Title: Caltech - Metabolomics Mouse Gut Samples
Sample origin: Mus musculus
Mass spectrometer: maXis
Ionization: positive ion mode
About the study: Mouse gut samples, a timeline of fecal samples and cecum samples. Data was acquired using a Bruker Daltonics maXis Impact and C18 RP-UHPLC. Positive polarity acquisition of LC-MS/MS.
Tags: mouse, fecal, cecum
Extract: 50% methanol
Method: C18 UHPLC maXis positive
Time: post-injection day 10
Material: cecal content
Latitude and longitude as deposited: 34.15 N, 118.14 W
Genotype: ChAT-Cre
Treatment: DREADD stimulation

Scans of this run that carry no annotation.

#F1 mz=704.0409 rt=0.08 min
602.012 111
644.010 999
645.010 165

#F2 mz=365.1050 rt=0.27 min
85.027 49
110.068 86
130.049 72
136.929 71
138.054 64
143.031 103
144.064 72
152.056 53
158.994 46
165.054 55
170.046 54
170.100 56
198.109 53
203.051 170
216.115 54
230.121 47
244.078 136
247.075 48
347.087 57
365.104 999

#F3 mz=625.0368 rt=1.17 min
393.970 23
455.989 24
475.994 25
477.989 44
540.006 117
558.017 37
622.029 999
623.031 183

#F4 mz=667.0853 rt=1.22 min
540.005 105
622.030 999
623.030 162
624.043 36

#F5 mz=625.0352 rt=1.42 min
393.971 26
475.992 23
477.989 42
540.007 113
558.016 37
622.029 999
623.031 206

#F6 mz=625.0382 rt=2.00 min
393.970 27
455.986 23
475.993 27
477.989 46
540.006 120
558.017 41
622.029 999
623.033 183

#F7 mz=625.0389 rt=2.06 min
393.970 25
455.988 21
475.995 20
477.990 47
540.007 122
558.017 38
622.029 999
623.032 203

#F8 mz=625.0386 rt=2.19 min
393.971 23
455.986 21
475.994 26
477.990 42
540.007 112
558.015 33
622.029 999
623.031 186

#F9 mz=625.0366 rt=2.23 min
393.971 34
455.989 22
475.994 26
477.989 46
540.007 126
558.018 40
622.029 999
623.032 191

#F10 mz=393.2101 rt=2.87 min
84.079 51
86.097 60
120.080 125
129.100 78
393.210 999

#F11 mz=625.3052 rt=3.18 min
331.952 22
393.971 25
455.988 31
475.994 27
477.988 48
540.007 127
541.011 30
558.017 44
622.029 999
623.032 269

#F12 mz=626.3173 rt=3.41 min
136.076 35
229.156 87
393.971 21
414.979 20
475.994 23
477.993 24
478.991 49
479.981 20
540.003 34
541.007 111
542.009 32
559.020 23
622.030 21
623.030 999
624.035 263

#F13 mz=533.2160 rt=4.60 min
142.938 999
144.935 30
413.267 185
414.271 71
417.239 167
418.237 36
429.224 40
435.252 49
447.240 88
481.245 34
483.262 37
533.213 176

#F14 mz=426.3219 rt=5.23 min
105.069 47
133.099 60
135.118 32
145.100 25
147.114 61
161.129 41
175.148 24
183.113 38
187.149 34
189.162 29
193.123 35
199.150 33
213.162 82
229.159 32
245.151 110
247.170 76
255.206 48
259.169 55
261.182 30
319.241 30
337.254 60
355.263 999
356.266 294
357.271 24
371.256 26
373.272 105
374.278 77
411.232 26

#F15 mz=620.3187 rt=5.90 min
125.989 41
186.962 29
247.933 25
267.942 27
269.936 35
274.931 25
287.946 40
289.942 43
290.927 47
291.938 31
292.920 28
311.946 23
329.956 26
331.954 85
333.950 40
349.966 24
351.960 90
352.945 35
353.957 35
371.972 27
373.964 30
391.975 25
393.969 174
395.969 35
413.978 120
415.972 103
416.958 32
455.988 193
457.981 67
475.993 166
477.991 360
478.991 26
540.006 999
541.010 127
558.018 336
559.021 52

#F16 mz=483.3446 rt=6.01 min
155.010 52
299.257 246
300.263 38
437.267 257
438.267 97
483.345 999

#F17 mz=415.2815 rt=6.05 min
95.084 38
109.100 49
133.098 39
159.116 101
161.133 53
211.144 53
215.181 56
247.170 56
337.252 62
355.264 101
357.278 41
373.269 45
413.266 999
415.282 700

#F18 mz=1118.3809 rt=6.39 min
64.977 28
495.341 43
497.357 443
498.363 100
499.372 64
644.011 999
645.017 126
646.018 40

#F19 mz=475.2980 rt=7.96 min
175.014 40
251.046 999
252.050 179
307.109 933
308.112 126
363.173 640
364.174 138
419.231 59

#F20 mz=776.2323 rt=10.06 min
73.046 88
147.064 77
149.044 52
167.053 69
223.063 258
224.062 121
225.044 118
266.998 135
281.049 307
282.052 94
283.049 58
285.008 292
297.083 140
299.063 297
300.063 125
301.052 74
341.022 192
342.016 91
343.018 61
355.069 999
356.070 291
357.069 226
358.062 49
359.029 223
360.021 52
361.021 78
371.101 334
372.102 103
373.100 70
415.041 72
429.087 225
430.091 66
431.086 51
445.120 129
446.121 52
503.106 56

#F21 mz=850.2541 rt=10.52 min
73.046 47
149.043 58
167.055 39
223.062 266
224.065 63
225.044 66
267.001 88
281.051 255
282.048 56
283.044 35
285.010 200
286.011 51
297.084 50
299.062 275
300.061 102
301.058 49
341.016 133
342.016 65
343.014 44
355.069 999
356.071 389
357.068 217
358.068 53
359.029 359
360.033 93
361.028 62
371.101 409
372.100 138
373.091 78
415.036 46
429.088 265
430.086 96
431.091 56
432.089 37
445.118 109
446.119 37

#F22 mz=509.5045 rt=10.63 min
115.963 31
225.229 23
226.214 179
253.262 249
254.248 986
255.252 183
256.255 31
271.274 182
272.271 36
281.295 197
282.280 999
283.281 201
299.306 169
300.306 42
309.329 31
310.310 153
327.336 23
408.782 23
507.327 34
509.499 48

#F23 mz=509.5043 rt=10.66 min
225.231 36
226.216 255
227.216 37
243.241 54
253.265 229
254.247 999
255.253 256
256.259 39
271.273 133
281.295 150
282.279 897
283.282 155
299.307 125
300.309 27
309.329 57
310.310 328
311.312 50
318.788 39
327.336 75
509.505 51

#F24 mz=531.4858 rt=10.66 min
115.961 55
318.790 178
336.800 55
363.794 89
381.802 83
408.791 152
424.809 46
426.800 131
453.781 90
531.486 999

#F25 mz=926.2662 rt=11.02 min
73.047 39
149.042 44
223.063 149
225.043 67
239.093 36
267.001 36
268.000 30
281.051 140
285.007 85
295.105 29
297.087 53
298.081 47
299.060 198
300.063 83
301.065 40
341.018 139
342.015 96
343.016 49
355.070 999
356.070 283
357.068 179
358.068 68
359.028 247
360.031 93
361.029 55
371.100 405
372.101 147
373.102 83
374.104 34
415.042 62
416.040 36
429.088 299
430.092 114
431.084 92
445.121 125
446.121 45

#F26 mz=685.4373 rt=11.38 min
559.523 38
683.544 20
685.435 999

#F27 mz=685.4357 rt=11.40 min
559.515 14
685.437 999

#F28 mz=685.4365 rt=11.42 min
559.516 19
560.514 6
685.436 999

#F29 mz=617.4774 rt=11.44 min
125.989 34
245.936 31
289.944 27
291.937 29
331.952 37
351.953 35
354.934 27
393.970 51
415.974 54
455.990 55
476.005 40
477.991 94
540.004 281
541.018 24
558.021 60
559.453 53
559.518 999
560.521 324
561.513 45
615.582 29

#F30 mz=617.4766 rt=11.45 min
245.932 29
269.941 32
289.942 57
329.957 41
331.955 54
336.949 30
353.956 41
393.968 112
413.976 45
415.978 61
455.985 36
475.991 56
477.987 140
496.009 32
540.009 336
558.015 115
559.427 30
559.518 999
560.523 309
561.524 47
615.565 33
